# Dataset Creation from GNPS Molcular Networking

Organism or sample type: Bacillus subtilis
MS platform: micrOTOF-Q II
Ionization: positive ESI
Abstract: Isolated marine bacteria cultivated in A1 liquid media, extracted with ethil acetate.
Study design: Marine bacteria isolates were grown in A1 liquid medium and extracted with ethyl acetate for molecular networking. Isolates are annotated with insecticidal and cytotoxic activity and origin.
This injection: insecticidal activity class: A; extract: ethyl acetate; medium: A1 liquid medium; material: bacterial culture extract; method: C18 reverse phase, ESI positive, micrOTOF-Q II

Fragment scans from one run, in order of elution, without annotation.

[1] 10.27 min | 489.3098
Dominant (over 60%): 487.2965
Major (25 to 60%): 133.0874 / 314.1069 / 319.0815 / 326.0975 / 330.1315 / 356.2177 / 358.1848 / 412.1636 / 468.1943

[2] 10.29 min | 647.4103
Dominant (over 60%): 487.2888
Major (25 to 60%): 345.2453
Minor (5 to 25%): 100.0389 / 303.1579 / 331.1160 / 346.2466 / 347.1248 / 427.2449 / 488.2799 / 647.4050

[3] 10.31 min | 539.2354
Dominant (over 60%): 350.1249 / 479.2050
Major (25 to 60%): 295.1212 / 351.1296 / 480.2035
Minor (5 to 25%): 324.1078 / 336.1111 / 338.1304 / 467.2125 / 537.2364

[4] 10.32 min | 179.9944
Dominant (over 60%): 92.0380 / 107.0725
Major (25 to 60%): 89.0279 / 93.0480 / 105.0594 / 106.0693 / 108.0707 / 128.0604 / 136.0210 / 144.0397

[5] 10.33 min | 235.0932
Dominant (over 60%): 140.0455
Major (25 to 60%): 115.0489 / 168.0649
Minor (5 to 25%): 91.0493 / 103.0472 / 128.0569 / 167.0702 / 169.0825 / 205.0738 / 206.0848

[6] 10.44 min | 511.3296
Dominant (over 60%): 270.1119 / 509.2457
Major (25 to 60%): 291.0942 / 321.1391 / 333.1153 / 351.0820 / 379.2364 / 383.1605 / 493.2000 / 494.1695

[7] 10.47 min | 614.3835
Dominant (over 60%): 415.2615 / 612.2205 / 612.3418
Major (25 to 60%): 99.0432 / 295.1323 / 309.1683 / 336.1137 / 397.1624 / 453.2654 / 513.1907

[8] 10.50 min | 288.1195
Dominant (over 60%): 108.0426 / 130.0603
Major (25 to 60%): 91.0476 / 103.0529 / 105.0715 / 109.0613 / 113.0562 / 126.0538 / 270.1226 / 271.1388

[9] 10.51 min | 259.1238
Dominant (over 60%): 259.1228
Minor (5 to 25%): 154.0635
Trace (up to 5%): 91.0490 / 115.0580 / 127.0469 / 128.0502 / 130.0598 / 155.0647 / 181.0737 / 257.1026

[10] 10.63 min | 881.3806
Dominant (over 60%): 312.1084 / 441.1887 / 442.1887
Major (25 to 60%): 313.1215
Minor (5 to 25%): 269.1083 / 314.1143 / 338.1257 / 443.2135 / 560.4019 / 740.3888

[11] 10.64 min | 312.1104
Dominant (over 60%): 269.1079
Minor (5 to 25%): 105.0642 / 109.0483 / 115.0496 / 268.0955 / 270.1135 / 293.1706 / 295.1172 / 296.1217 / 310.1877

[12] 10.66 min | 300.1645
Dominant (over 60%): 130.0636
Minor (5 to 25%): 103.0502 / 131.0693
Trace (up to 5%): 91.0468 / 105.0595 / 115.0520 / 132.0762 / 269.0880 / 282.1196 / 283.1105

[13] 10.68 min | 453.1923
Dominant (over 60%): 338.1252
Major (25 to 60%): 295.1236 / 339.1285 / 451.2643
Minor (5 to 25%): 268.0983 / 296.1207 / 307.1199 / 312.1120 / 324.1025 / 350.1215

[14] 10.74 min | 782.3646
Dominant (over 60%): 483.2021
Major (25 to 60%): 484.2007
Minor (5 to 25%): 130.0858 / 312.1128 / 336.1160 / 337.1016 / 354.1256 / 355.1163 / 465.1897 / 485.2007

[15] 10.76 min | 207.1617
Dominant (over 60%): 93.0495 / 136.0998
Major (25 to 60%): 87.0427 / 103.0452 / 105.0521 / 129.0421 / 130.0603 / 130.1244
Minor (5 to 25%): 90.9949
Trace (up to 5%): 119.0456

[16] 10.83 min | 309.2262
Dominant (over 60%): 109.0966 / 115.0486 / 290.1809 / 291.1446 / 307.1533
Major (25 to 60%): 118.0632 / 150.0776 / 152.1106 / 278.1523 / 292.1444

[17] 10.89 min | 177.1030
Dominant (over 60%): 104.0449 / 105.0704 / 106.0565
Major (25 to 60%): 116.0342 / 117.0678 / 122.0944 / 128.0383 / 145.0632 / 148.0690 / 175.0836

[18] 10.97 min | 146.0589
Dominant (over 60%): 113.0347 / 144.0410
Major (25 to 60%): 102.0317 / 112.0153 / 120.0430 / 128.0574
Minor (5 to 25%): 117.8819

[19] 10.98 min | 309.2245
Dominant (over 60%): 105.0683 / 293.0958 / 307.1158
Major (25 to 60%): 92.0395 / 121.0115 / 126.0650 / 237.2872 / 291.1172 / 291.1909 / 294.1039

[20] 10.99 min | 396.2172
Dominant (over 60%): 396.2171
Trace (up to 5%): 105.0299 / 109.0958 / 119.0821 / 147.0922 / 277.1860 / 323.1075 / 377.2225 / 380.1450 / 394.2170

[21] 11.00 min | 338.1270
Dominant (over 60%): 295.1222 / 338.1259
Major (25 to 60%): 296.1197
Minor (5 to 25%): 267.0926 / 268.0968 / 269.1055 / 280.0938 / 281.1055 / 293.1049 / 294.1114

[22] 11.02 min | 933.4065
Dominant (over 60%): 467.2055 / 468.2083
Major (25 to 60%): 338.1282 / 339.1312 / 469.2110
Minor (5 to 25%): 130.0842 / 340.1331 / 470.2148
Trace (up to 5%): 295.1213 / 296.1241

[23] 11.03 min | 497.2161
Dominant (over 60%): 350.1266
Minor (5 to 25%): 130.0844 / 295.1206 / 322.1221 / 351.1296
Trace (up to 5%): 294.1127 / 296.1246 / 338.1283 / 352.1315 / 368.1384

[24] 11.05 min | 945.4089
Dominant (over 60%): 467.2056 / 480.2101
Major (25 to 60%): 338.1355 / 479.2064
Minor (5 to 25%): 130.0850 / 339.1268 / 350.1194 / 392.1577 / 481.2088 / 483.2039

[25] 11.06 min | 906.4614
Dominant (over 60%): 467.2042 / 468.2097
Major (25 to 60%): 338.1288 / 339.1286 / 469.2146
Minor (5 to 25%): 296.1385 / 340.1302 / 442.1882 / 443.1727 / 470.2188

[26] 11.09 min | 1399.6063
Dominant (over 60%): 467.2062 / 933.4055
Major (25 to 60%): 338.1279 / 468.2092 / 934.4075
Minor (5 to 25%): 130.0856 / 339.1302 / 469.2109 / 935.4098
Trace (up to 5%): 936.4093

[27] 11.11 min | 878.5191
Dominant (over 60%): 412.3156 / 413.3222 / 414.3304
Major (25 to 60%): 415.3440 / 467.2053
Minor (5 to 25%): 338.1253 / 339.1383 / 414.1870 / 416.3475 / 468.2065

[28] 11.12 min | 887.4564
Dominant (over 60%): 467.2036
Major (25 to 60%): 338.1274 / 468.2083
Minor (5 to 25%): 295.1240 / 339.1313 / 469.2158
Trace (up to 5%): 130.0876 / 296.1169 / 340.1355 / 379.1453

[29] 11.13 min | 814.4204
Dominant (over 60%): 467.2042
Major (25 to 60%): 338.1288 / 348.2159 / 349.2180 / 468.2122
Minor (5 to 25%): 130.0858 / 295.1270 / 339.1284 / 469.2162
Trace (up to 5%): 350.2092

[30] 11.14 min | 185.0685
Dominant (over 60%): 113.0388 / 114.0304
Major (25 to 60%): 104.0532 / 107.0801 / 115.0451 / 140.0484
Minor (5 to 25%): 91.0536 / 97.0100 / 130.0576 / 166.0551
